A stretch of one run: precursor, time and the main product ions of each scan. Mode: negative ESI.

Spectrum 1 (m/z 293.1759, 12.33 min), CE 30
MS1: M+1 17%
71.013	6
96.959	2
192.115	4
193.159	8
220.146	28
221.117	1
221.129	1
221.154	91
221.180	2
236.105	100
249.186	2
293.178	34

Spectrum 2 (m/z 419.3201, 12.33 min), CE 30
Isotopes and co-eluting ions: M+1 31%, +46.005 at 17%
79.965	65
113.060	100
212.845	62
225.987	80
243.208	61
275.915	62
302.809	60
349.136	68
409.410	61

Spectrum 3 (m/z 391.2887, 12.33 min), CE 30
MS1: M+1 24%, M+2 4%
96.185	9
98.381	9
143.548	8
215.498	19
215.521	21
331.267	100

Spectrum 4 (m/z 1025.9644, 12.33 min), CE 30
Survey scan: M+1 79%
71.067	1
113.994	4
114.005	1
220.258	1
319.300	26
319.344	1
385.349	1
613.630	8
639.609	42
641.630	1
657.619	4
1025.964	100

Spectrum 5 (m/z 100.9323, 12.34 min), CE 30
99.925	47
100.932	100
100.953	1

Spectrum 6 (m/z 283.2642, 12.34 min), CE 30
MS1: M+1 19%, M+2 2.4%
70.814	1
283.264	100

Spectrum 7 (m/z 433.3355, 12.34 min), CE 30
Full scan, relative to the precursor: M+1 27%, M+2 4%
87.007	16
99.043	18
244.975	23
323.041	17
331.268	100
373.315	69

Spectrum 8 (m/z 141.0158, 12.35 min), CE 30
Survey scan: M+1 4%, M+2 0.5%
98.955	100
102.409	62
111.514	62

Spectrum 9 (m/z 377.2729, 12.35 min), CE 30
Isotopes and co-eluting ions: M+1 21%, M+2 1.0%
95.048	18
95.948	19
97.064	20
179.187	17
210.259	19
213.063	100
213.089	97

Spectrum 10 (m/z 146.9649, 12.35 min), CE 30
79.779	90
83.894	100

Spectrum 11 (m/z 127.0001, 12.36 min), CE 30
71.595	100
73.929	79
84.330	86
90.906	82

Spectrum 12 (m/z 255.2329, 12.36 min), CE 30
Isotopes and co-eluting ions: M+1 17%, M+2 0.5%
255.157	1
255.167	1
255.233	100
255.295	1

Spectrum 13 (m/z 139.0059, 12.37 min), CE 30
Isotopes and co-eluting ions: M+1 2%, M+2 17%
96.959	100
139.006	37

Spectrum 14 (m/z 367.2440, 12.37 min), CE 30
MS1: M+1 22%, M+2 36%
222.914	94
230.853	100
308.686	96

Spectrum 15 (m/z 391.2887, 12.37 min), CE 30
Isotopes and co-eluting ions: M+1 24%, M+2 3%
87.862	8
99.096	8
187.890	9
331.269	100
333.756	9

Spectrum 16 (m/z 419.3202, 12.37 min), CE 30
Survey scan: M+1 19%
97.065	98
113.060	100
157.174	66
199.828	69
245.161	63
405.124	86

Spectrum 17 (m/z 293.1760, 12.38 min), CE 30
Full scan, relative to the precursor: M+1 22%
71.013	4
77.092	1
96.959	4
192.114	4
193.159	9
218.094	1
220.146	35
221.129	2
221.154	100
236.084	1
236.105	98
249.186	5
293.178	35

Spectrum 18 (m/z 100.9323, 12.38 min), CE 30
99.925	46
100.932	100

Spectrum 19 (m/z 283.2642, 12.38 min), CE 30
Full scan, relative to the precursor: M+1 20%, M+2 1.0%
283.166	1
283.264	100
283.324	1
283.339	1

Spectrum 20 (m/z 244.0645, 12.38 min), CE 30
99.925	3
100.932	44
115.920	100
116.927	6
132.923	2
134.046	1
158.938	1
158.975	35
166.032	1
184.043	23
185.911	2
217.901	8

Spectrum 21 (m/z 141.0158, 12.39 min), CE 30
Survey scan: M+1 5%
97.417	97
110.960	100

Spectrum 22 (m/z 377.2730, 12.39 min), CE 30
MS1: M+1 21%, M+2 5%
71.606	46
87.539	64
100.834	58
105.365	56
220.659	100

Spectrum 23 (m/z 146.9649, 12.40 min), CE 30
101.006	100

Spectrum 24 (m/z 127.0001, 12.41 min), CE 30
91.825	93
117.290	100

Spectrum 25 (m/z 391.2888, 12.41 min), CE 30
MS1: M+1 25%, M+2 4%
140.097	10
216.245	52
261.814	9
331.269	100

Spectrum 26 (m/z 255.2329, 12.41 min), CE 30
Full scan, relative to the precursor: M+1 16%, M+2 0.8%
255.169	1
255.233	100
255.297	1
255.314	1

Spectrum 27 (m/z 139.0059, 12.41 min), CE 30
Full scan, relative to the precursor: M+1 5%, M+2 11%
96.959	100
139.006	37

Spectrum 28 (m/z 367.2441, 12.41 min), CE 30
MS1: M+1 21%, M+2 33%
165.057	100
278.072	84
292.120	88

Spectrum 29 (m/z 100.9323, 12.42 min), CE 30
99.925	46
100.912	1
100.932	100

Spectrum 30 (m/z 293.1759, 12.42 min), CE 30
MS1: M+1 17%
71.013	6
96.959	4
192.115	5
193.159	10
220.147	33
221.129	2
221.154	97
236.105	100
249.186	4
293.178	37

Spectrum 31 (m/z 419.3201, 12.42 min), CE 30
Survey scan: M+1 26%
87.007	52
138.520	55
220.663	100
237.995	52

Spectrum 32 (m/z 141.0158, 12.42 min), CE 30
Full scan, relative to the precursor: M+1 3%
98.955	100
113.404	65
123.019	70
130.844	68

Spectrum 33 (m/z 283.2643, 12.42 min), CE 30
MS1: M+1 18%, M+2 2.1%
70.814	1
283.264	100

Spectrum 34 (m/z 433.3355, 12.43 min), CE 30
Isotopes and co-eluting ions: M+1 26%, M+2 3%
87.007	19
119.910	17
244.975	32
302.171	16
302.686	16
331.268	100
373.312	76
410.892	16

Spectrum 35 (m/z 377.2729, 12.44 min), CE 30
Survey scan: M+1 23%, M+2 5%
97.065	100
321.928	81
329.302	85
345.170	91

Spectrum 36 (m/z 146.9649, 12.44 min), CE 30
76.938	67
80.957	70
86.039	78
86.070	96
88.070	79
96.109	85
115.923	77
121.855	79
124.070	98
124.844	71
133.162	100
134.097	84
139.837	88
145.125	93

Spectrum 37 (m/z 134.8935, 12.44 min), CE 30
99.925	1
134.894	100

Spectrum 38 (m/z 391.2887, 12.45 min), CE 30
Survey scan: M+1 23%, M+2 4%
83.579	12
84.899	14
206.441	13
215.528	39
223.473	14
246.587	12
331.266	100
348.492	13
362.790	13

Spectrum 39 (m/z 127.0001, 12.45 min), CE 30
73.017	76
74.022	73
84.864	64
88.009	68
89.889	89
104.052	86
104.085	81
104.928	87
104.966	89
108.969	91
109.871	100
115.899	86

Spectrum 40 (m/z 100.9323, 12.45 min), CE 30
99.925	47
100.932	100
100.952	1

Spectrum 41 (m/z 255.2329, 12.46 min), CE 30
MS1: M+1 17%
255.233	100
255.284	1
255.297	1

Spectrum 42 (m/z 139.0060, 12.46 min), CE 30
95.933	1
96.959	100
139.006	36

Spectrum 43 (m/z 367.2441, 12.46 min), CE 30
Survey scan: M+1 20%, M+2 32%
80.712	69
133.424	67
220.670	100
332.490	79

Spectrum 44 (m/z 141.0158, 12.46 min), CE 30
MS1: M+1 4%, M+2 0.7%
79.526	29
97.247	28
98.321	27
98.955	100

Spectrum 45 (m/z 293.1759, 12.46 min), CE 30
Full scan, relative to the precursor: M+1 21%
71.013	6
96.959	4
192.114	4
193.159	8
218.096	1
220.146	33
221.154	100
221.180	1
236.105	93
249.186	2
293.178	34

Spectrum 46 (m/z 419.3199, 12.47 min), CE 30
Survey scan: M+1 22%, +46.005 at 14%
70.899	51
113.060	100
147.036	50
232.022	51

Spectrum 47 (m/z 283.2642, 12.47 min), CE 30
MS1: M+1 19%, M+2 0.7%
283.191	1
283.204	1
283.264	100
283.323	1
283.340	1

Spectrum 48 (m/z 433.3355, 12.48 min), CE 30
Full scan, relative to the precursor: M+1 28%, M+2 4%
97.065	14
150.964	10
244.976	44
295.877	12
331.269	100
373.313	79

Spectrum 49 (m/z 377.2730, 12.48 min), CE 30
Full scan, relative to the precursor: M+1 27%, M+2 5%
87.044	75
87.969	74
113.060	82
145.046	66
155.953	67
345.171	100

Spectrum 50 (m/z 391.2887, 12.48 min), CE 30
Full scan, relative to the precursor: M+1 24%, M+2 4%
87.007	12
213.080	88
244.114	9
331.267	100
349.133	9
371.906	8
376.947	8

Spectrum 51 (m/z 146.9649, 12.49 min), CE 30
74.617	100
76.745	88
130.450	87

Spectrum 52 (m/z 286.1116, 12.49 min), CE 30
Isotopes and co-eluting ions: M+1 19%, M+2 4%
86.041	6
156.944	10
166.032	13
184.043	100
193.973	7
201.978	51
225.979	24
226.012	7
226.090	37
227.994	13

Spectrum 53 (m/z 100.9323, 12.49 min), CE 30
83.930	1
100.932	100

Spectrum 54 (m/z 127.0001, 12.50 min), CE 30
83.049	96
113.662	100

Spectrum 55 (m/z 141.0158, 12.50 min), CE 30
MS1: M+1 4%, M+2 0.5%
83.375	45
98.955	100
101.727	46
115.919	51
118.646	46
132.214	50

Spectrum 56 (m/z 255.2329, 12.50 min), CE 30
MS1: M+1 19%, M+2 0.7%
255.167	1
255.233	100

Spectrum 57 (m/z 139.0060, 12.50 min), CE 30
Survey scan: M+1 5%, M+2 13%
79.956	1
96.959	100
139.006	37

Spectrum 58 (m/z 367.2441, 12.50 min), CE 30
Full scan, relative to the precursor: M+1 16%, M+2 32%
169.021	98
246.209	100
266.809	97

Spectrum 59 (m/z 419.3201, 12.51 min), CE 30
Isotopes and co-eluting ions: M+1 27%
84.524	28
87.007	37
113.059	35
158.006	30
164.355	27
215.399	48
215.423	100

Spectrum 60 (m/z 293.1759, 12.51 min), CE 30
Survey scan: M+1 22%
71.012	6
72.913	1
96.959	5
192.115	2
193.159	10
220.146	36
221.154	95
224.985	1
236.105	100
249.186	4
293.178	34

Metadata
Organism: Homo sapiens
Acquired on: Thermo Q Exactive HF hybrid Orbitrap
Study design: Human iPSC-derived cardiomyocytes with HADHA mutation or knockout were compared with wild type after fatty acid supplementation. Untargeted lipidomics was used to study fatty acid oxidation defects and cardiolipin remodeling.
Time: 6 days
Genotype: HADHA mutant
Mass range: lowmz
Material: iPSC-derived cardiomyocytes
Method: reversed phase C18, negative mode
Treatment: fatty acid supplementation
Project: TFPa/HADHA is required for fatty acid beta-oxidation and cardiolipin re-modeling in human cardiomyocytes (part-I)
